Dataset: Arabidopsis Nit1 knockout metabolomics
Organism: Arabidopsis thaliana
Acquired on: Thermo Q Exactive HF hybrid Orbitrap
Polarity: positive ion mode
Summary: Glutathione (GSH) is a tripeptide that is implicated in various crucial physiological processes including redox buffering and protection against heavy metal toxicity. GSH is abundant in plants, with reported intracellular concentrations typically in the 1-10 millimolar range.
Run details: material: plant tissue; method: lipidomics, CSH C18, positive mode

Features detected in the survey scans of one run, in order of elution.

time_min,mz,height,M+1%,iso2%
0.50,180.175,5.8e5,-,-
0.51,251.125,1.3e6,11,12
0.51,246.170,5.9e5,-,-
0.51,154.123,5.0e5,-,-
0.52,227.128,1.0e6,-,-
0.52,214.180,9.1e5,15,-
0.52,237.149,5.1e5,9,-
0.53,230.212,3.2e6,-,-
0.53,149.024,2.5e6,-,-
0.53,257.129,6.8e5,-,-
0.53,243.207,6.1e5,-,-
0.53,275.269,5.8e5,-,-
0.53,288.217,5.0e5,-,-
0.53,265.141,4.2e6,10,9
0.53,225.196,2.6e6,-,-
0.53,158.097,1.6e6,-,-
0.53,307.187,9.2e5,-,-
0.53,156.084,8.2e5,-,-
0.53,258.039,7.3e5,-,-
0.54,258.207,7.0e5,-,-
0.55,256.170,1.4e6,-,-
0.55,665.406,9.6e5,39,-
0.56,273.254,5.5e6,19,-
0.56,250.178,3.5e6,14,-
0.56,266.152,3.0e6,16,5
0.56,292.264,1.4e6,-,-
0.56,211.170,1.0e6,13,-
0.56,193.159,9.9e5,15,-
0.56,175.148,5.9e5,-,-
0.56,173.165,4.0e6,-,-
0.56,187.126,1.2e6,-,-
0.58,256.080,4.2e6,-,-
0.58,321.203,3.3e6,14,7
0.58,272.054,3.1e6,11,-
0.58,170.100,2.1e6,-,-
0.58,278.136,9.5e5,-,-
0.58,340.248,7.1e5,22,-
0.58,335.219,5.7e5,-,-
0.58,291.196,1.2e6,-,-
0.58,214.102,8.7e5,-,-
0.59,272.222,1.4e6,18,-
0.59,181.122,1.2e6,-,-
0.59,237.069,6.9e5,-,-
0.59,254.212,5.0e5,23,-
0.61,192.138,6.1e5,-,-
0.62,229.069,8.2e5,-,-
0.62,343.296,8.0e5,-,-
0.64,248.114,8.2e5,-,-
0.64,160.076,6.3e5,-,-
0.65,225.196,2.9e6,13,-
0.65,340.249,2.8e6,22,-
0.65,275.201,2.0e6,-,-
0.65,368.280,1.6e6,28,-
0.65,329.006,9.6e5,-,-
0.65,327.008,9.3e5,-,-
0.65,257.190,9.0e5,20,-
0.65,158.154,5.7e5,-,-
0.65,345.204,5.6e5,20,-
0.66,1049.076,4.5e6,105,-
0.66,1049.828,3.5e6,5,-
0.66,1048.826,1.9e6,-,-
0.67,1052.830,1.1e6,70,-
0.67,1052.580,8.5e5,105,-
0.68,271.144,1.4e6,-,-
0.69,271.169,1.7e6,21,-
0.69,261.181,8.5e5,-,-
0.69,453.168,6.7e5,28,-
0.69,437.194,6.2e5,-,-
0.69,172.170,5.7e5,-,-
0.70,256.227,6.6e5,18,-
0.71,330.264,7.7e5,17,-
0.71,285.206,6.9e5,-,-
0.73,363.262,1.6e6,-,-
0.73,428.385,1.5e6,-,-
0.73,343.227,7.8e5,24,-
0.73,420.275,5.1e5,-,-
0.74,214.252,1.9e6,-,-
0.74,272.259,9.0e5,-,-
0.74,504.318,8.0e5,-,-
0.75,230.248,1.7e6,-,-
0.75,509.273,1.1e6,-,-
0.75,372.275,8.8e5,-,-
0.75,301.217,7.2e5,-,-
0.75,357.148,6.1e5,27,-
0.75,358.296,5.6e5,-,-
0.76,376.306,2.1e6,-,-
0.76,378.291,1.7e6,-,-
0.76,360.311,1.3e6,-,-
0.76,191.180,1.2e6,-,-
0.76,348.326,1.0e6,-,-
0.76,213.149,1.0e6,-,-
0.76,181.122,8.3e5,18,-
0.76,344.280,6.9e5,-,-
0.76,299.222,5.2e5,-,-
0.76,295.227,5.0e5,-,-
0.78,149.024,2.9e6,-,-
0.88,149.024,3.3e6,-,-
0.88,599.410,1.1e6,48,10
0.88,279.102,1.0e6,16,-
0.89,518.325,9.4e5,29,7
0.95,327.232,8.2e5,24,-
0.96,466.213,5.5e5,32,-
0.97,316.228,5.1e5,18,-
0.99,304.300,5.6e5,23,-
0.99,149.024,2.7e6,-,-
0.99,294.207,1.0e6,17,-
1.00,308.256,4.5e6,17,2
1.00,268.264,2.7e6,18,-
1.00,293.211,5.9e5,16,30
1.01,267.186,1.7e6,-,-
1.02,452.322,3.4e6,24,5
1.03,422.375,8.8e5,30,-
1.03,177.091,6.1e5,16,-
1.04,267.173,6.7e5,23,-
1.05,367.246,5.5e5,19,-
1.06,520.340,1.8e6,26,4
1.08,383.258,9.5e5,29,-
1.08,271.227,6.7e5,-,-
1.08,478.293,4.9e5,22,-
1.10,599.410,1.7e6,45,-
1.11,351.100,5.4e5,-,-
1.11,149.024,5.2e6,-,-
1.11,358.202,4.5e6,24,3
1.11,335.126,2.0e6,20,-
1.11,214.074,5.0e5,-,-
1.12,141.001,2.8e6,7,-
1.12,318.301,1.1e6,18,-
1.14,520.340,2.2e6,31,5
1.15,277.217,4.5e6,20,2
1.15,295.227,2.5e6,20,-
1.15,340.285,2.5e6,23,-
1.15,268.194,2.1e6,-,-
1.15,317.209,1.2e6,20,-
1.15,466.293,9.5e5,22,-
1.15,184.100,7.7e5,10,-
1.15,312.254,7.0e5,23,-
1.15,797.446,5.6e5,46,-
1.16,347.220,6.7e5,29,-
1.19,131.129,8.5e5,-,-
1.20,399.251,3.0e6,19,3
1.20,397.293,9.8e5,18,-
1.20,366.264,8.7e5,22,-
1.20,357.300,5.3e5,27,-
1.21,409.274,3.2e6,32,5
1.21,674.440,1.6e6,39,10
1.21,317.115,1.3e6,18,-
1.21,579.294,9.6e5,36,-
1.23,247.227,1.6e6,16,-
1.23,264.254,7.7e5,-,-
1.24,308.280,5.3e5,20,-
1.25,418.353,3.4e6,24,3
1.25,488.275,2.6e6,26,-
1.25,355.285,1.8e6,22,-
1.25,510.257,1.1e6,31,-
1.25,214.102,1.0e6,-,-
1.26,390.322,1.9e6,25,-
1.26,373.295,1.6e6,22,-
1.32,1045.328,3.4e6,66,-
1.32,1045.077,2.6e6,119,-
1.32,502.317,1.3e6,32,8
1.32,530.348,9.3e5,37,7
1.32,485.290,6.9e5,25,-
1.32,690.435,5.2e5,44,11
1.33,1044.827,8.7e5,-,-
1.33,260.238,5.4e5,21,-
1.34,1048.832,5.5e5,75,-
1.39,496.340,3.3e6,25,5
1.40,409.274,1.4e6,34,-
1.41,395.277,3.3e6,24,3
1.41,390.322,1.4e6,23,-
1.41,418.353,1.3e6,24,-
1.41,454.293,6.8e5,24,-
1.41,373.295,5.5e5,20,-
1.41,355.285,5.4e5,23,-
1.46,332.332,1.6e6,25,-
1.47,615.246,5.2e5,50,20
1.48,349.253,6.2e5,-,-
1.49,367.264,2.4e6,30,4
1.50,300.290,6.3e5,26,-
1.51,149.024,3.8e6,-,-
1.51,228.232,1.7e6,14,-
1.51,375.322,1.2e6,19,-
1.51,170.118,6.1e5,5,-
1.52,403.233,6.8e5,21,-
1.52,261.243,6.2e5,-,-
1.52,448.291,5.2e5,31,-
1.53,305.248,8.8e5,-,-
1.53,344.316,8.6e5,20,-
1.53,321.240,7.3e5,20,-
1.55,293.248,1.0e6,24,-
1.57,149.023,3.6e6,-,-
1.57,510.356,3.5e6,29,5
1.57,676.456,1.9e6,41,-
1.57,590.427,6.4e5,30,-
1.57,634.453,5.9e5,34,-
1.57,546.401,5.7e5,35,-
1.59,242.284,2.1e6,16,-
1.59,375.251,2.0e6,23,-
1.59,583.415,1.5e6,44,11
1.59,370.296,9.1e5,24,-
1.59,344.316,8.6e5,21,-
1.59,414.322,7.0e5,33,-
1.59,502.374,6.9e5,28,-
1.59,458.348,6.5e5,31,-
1.60,299.258,1.7e6,18,-
1.60,784.477,7.3e5,49,11
1.61,149.023,4.6e6,-,-
1.61,284.331,5.2e5,25,-
1.62,702.472,2.6e6,47,12
1.62,188.128,7.0e5,-,-
1.63,375.322,2.8e6,22,3
1.63,172.133,1.2e6,13,-
1.63,352.246,8.6e5,22,-
1.65,163.133,1.5e6,-,-
1.66,256.300,8.7e5,19,-
1.67,393.279,4.0e6,28,4
1.67,532.400,2.6e6,38,6
1.67,375.268,1.8e6,29,5
1.67,427.267,1.5e6,22,2
1.67,422.312,1.0e6,23,3
1.68,370.296,3.4e6,24,-
1.68,560.432,2.2e6,32,6
1.68,497.363,1.8e6,29,5
1.68,391.225,9.3e5,22,-
1.68,437.342,8.0e5,33,-
1.68,419.331,6.6e5,30,-
1.68,398.327,6.2e5,-,-
1.68,341.284,5.6e5,24,-
1.68,537.356,5.4e5,36,-
1.69,353.269,2.0e6,21,-
1.70,692.451,9.5e5,43,10
1.70,682.406,6.4e5,36,-
1.70,450.343,5.5e5,-,-
1.71,660.424,2.8e6,36,8
1.71,127.589,5.0e5,-,-
1.72,127.586,7.2e5,-,-
1.72,590.297,6.7e5,31,27
1.72,600.326,5.0e5,37,-
1.74,149.024,4.5e6,-,-
1.74,530.349,6.3e5,36,-
1.74,325.235,5.9e5,19,-
1.74,485.290,5.5e5,30,-
1.75,174.128,3.7e6,14,-
1.75,326.378,8.2e5,28,-
1.76,718.467,9.4e5,41,11
1.80,422.312,6.2e5,-,-
1.83,401.284,5.9e5,32,-
1.84,676.420,6.2e5,42,6
1.87,812.508,6.1e5,55,-
1.89,523.246,1.5e6,29,10
1.89,337.201,9.2e5,26,-
1.90,529.328,9.1e5,-,-
1.90,666.435,8.6e5,41,5
1.90,572.396,7.0e5,-,-
1.90,435.290,5.4e5,30,-
1.90,573.394,5.1e5,29,-
1.91,163.133,1.3e6,-,-
1.92,280.264,5.5e5,21,-
1.93,770.461,7.2e5,42,11
1.96,479.353,3.3e6,34,6
1.96,539.374,2.2e6,38,8
1.96,419.331,1.2e6,33,4
1.96,595.340,8.1e5,49,5
1.96,644.489,5.7e5,51,-
1.96,461.342,5.6e5,35,-
1.96,325.274,5.5e5,30,-
1.99,507.272,1.1e6,-,-
2.00,285.222,6.5e5,24,-
2.00,352.321,5.3e5,29,-
2.01,786.492,7.4e5,44,15
2.02,439.358,2.8e6,36,5
2.02,502.426,1.1e6,39,-
2.02,617.421,9.4e5,-,-
2.04,377.267,9.8e5,25,-
2.04,259.206,2.2e6,20,-
2.06,437.342,7.5e5,33,-
2.06,797.446,5.1e5,44,16
2.07,704.487,4.1e6,39,11
2.07,530.348,1.0e6,34,-
2.07,507.272,9.6e5,32,-
2.07,502.317,5.4e5,34,-
2.08,485.290,6.8e5,35,-
2.09,574.411,5.0e5,46,-
2.11,537.356,5.3e6,36,7
2.11,560.432,1.5e6,44,10
2.11,419.331,9.9e5,30,-
2.11,287.201,7.2e5,18,-
2.11,255.232,1.1e6,16,-
2.11,524.372,8.4e5,26,-
2.11,497.363,6.9e5,35,-
2.12,623.408,3.3e6,47,10
2.12,339.305,5.1e5,25,-
2.12,357.316,5.0e5,37,-
2.12,646.484,5.0e5,51,8
2.15,372.311,2.2e6,22,-
2.15,355.285,8.8e5,25,-
2.16,684.422,1.6e6,34,7
2.16,706.404,8.1e5,43,-
2.17,565.405,2.4e6,43,11
2.17,181.122,1.2e6,11,-
2.18,141.001,3.3e6,-,-
2.18,259.148,5.0e5,10,-
2.19,214.102,1.0e6,-,-
2.21,507.272,6.8e5,31,-
2.21,485.290,6.5e5,29,-
2.21,131.163,5.0e5,-,-
2.21,442.278,5.0e5,25,-
2.22,720.482,2.5e6,43,9
2.22,650.440,8.0e5,43,-
2.27,163.133,1.5e6,-,-
2.28,623.408,3.8e6,42,9
2.28,260.238,7.0e5,22,-
2.28,646.484,6.7e5,39,17
2.28,565.405,4.5e6,46,11
2.28,600.418,3.9e6,-,-
2.28,181.122,2.5e6,10,-
2.28,801.477,9.2e5,40,-
2.28,438.379,7.0e5,33,-
2.29,256.264,4.4e6,17,-
2.30,394.353,7.7e5,19,-
2.30,427.303,6.7e5,26,-
2.31,678.435,1.5e6,40,11
2.31,387.280,7.2e5,31,-
2.31,350.327,5.7e5,22,-
2.31,507.272,5.6e5,33,-
2.31,700.417,5.1e5,43,-
2.32,814.524,8.2e5,48,14
2.32,420.332,6.0e5,27,-
2.35,555.369,1.2e6,33,-
2.36,312.363,2.6e6,24,-
2.36,702.471,6.8e5,39,11
2.38,424.264,1.5e6,32,4
2.39,360.347,1.3e6,24,-
2.39,283.206,7.1e5,38,-
2.40,315.290,7.9e5,16,-
2.40,337.272,6.0e5,34,-
2.40,265.253,5.7e5,-,-
2.41,181.122,3.2e6,13,-
2.41,599.410,2.3e6,-,-
2.41,772.477,2.1e6,50,11
2.41,617.420,1.5e6,40,11
2.41,924.118,7.6e5,71,-
2.41,794.459,6.2e5,45,-
2.41,681.367,6.0e5,59,54
2.41,150.353,5.9e5,-,-
2.41,1063.844,5.3e5,100,-
2.41,163.133,1.5e6,-,-
2.41,801.475,1.3e6,56,14
2.41,822.490,9.0e5,53,19
2.42,497.363,4.6e6,33,6
2.42,542.421,1.1e6,29,-
2.45,415.300,1.9e6,35,5
2.45,353.267,6.2e5,20,-
2.45,433.310,6.1e5,29,-
2.46,284.331,2.9e6,21,-
2.46,313.274,1.3e6,18,-
2.46,330.301,8.2e5,18,-
2.46,358.332,6.6e5,22,-
2.48,1064.095,6.4e5,-,-
2.48,680.487,3.8e6,39,8
2.48,141.001,2.9e6,-,-
2.48,214.080,1.3e6,-,-
2.49,282.279,7.0e5,22,-
2.50,131.163,5.7e5,-,-
2.51,354.337,1.4e6,22,-
2.51,376.319,5.9e5,23,-
2.51,399.395,5.4e5,29,-
2.52,513.358,4.2e6,34,6
2.52,535.340,1.7e6,38,7
2.52,758.461,9.3e5,46,13
2.55,848.506,8.1e5,52,16
2.55,270.279,5.9e5,18,-
2.56,415.237,5.5e5,22,-
2.58,544.437,1.2e6,36,9
2.58,421.347,4.2e6,36,5
2.58,521.361,3.5e6,32,6
2.58,683.544,2.5e6,44,9
2.58,745.515,1.3e6,44,-
2.58,463.358,8.5e5,37,-
2.58,140.068,8.2e5,-,-
2.58,802.523,6.6e5,45,-
2.58,369.240,6.4e5,28,46
2.58,735.487,5.4e5,40,48
2.59,660.422,3.9e6,37,9
2.59,313.274,3.3e6,23,-
2.59,593.277,1.5e6,41,-
2.59,682.404,1.0e6,28,-
2.59,239.237,6.6e5,9,-
2.59,706.503,5.8e5,45,-
2.61,421.254,7.6e5,-,-
2.62,679.419,2.1e6,46,11
2.62,674.464,1.6e6,40,11
2.62,799.461,9.7e5,54,-
2.63,600.418,4.0e6,-,-
2.63,806.459,3.3e6,45,12
2.63,801.477,1.8e6,41,11
2.63,828.441,1.3e6,41,12
2.63,150.353,9.3e5,-,-
2.63,639.404,6.5e5,59,-
2.63,285.222,6.4e5,17,-
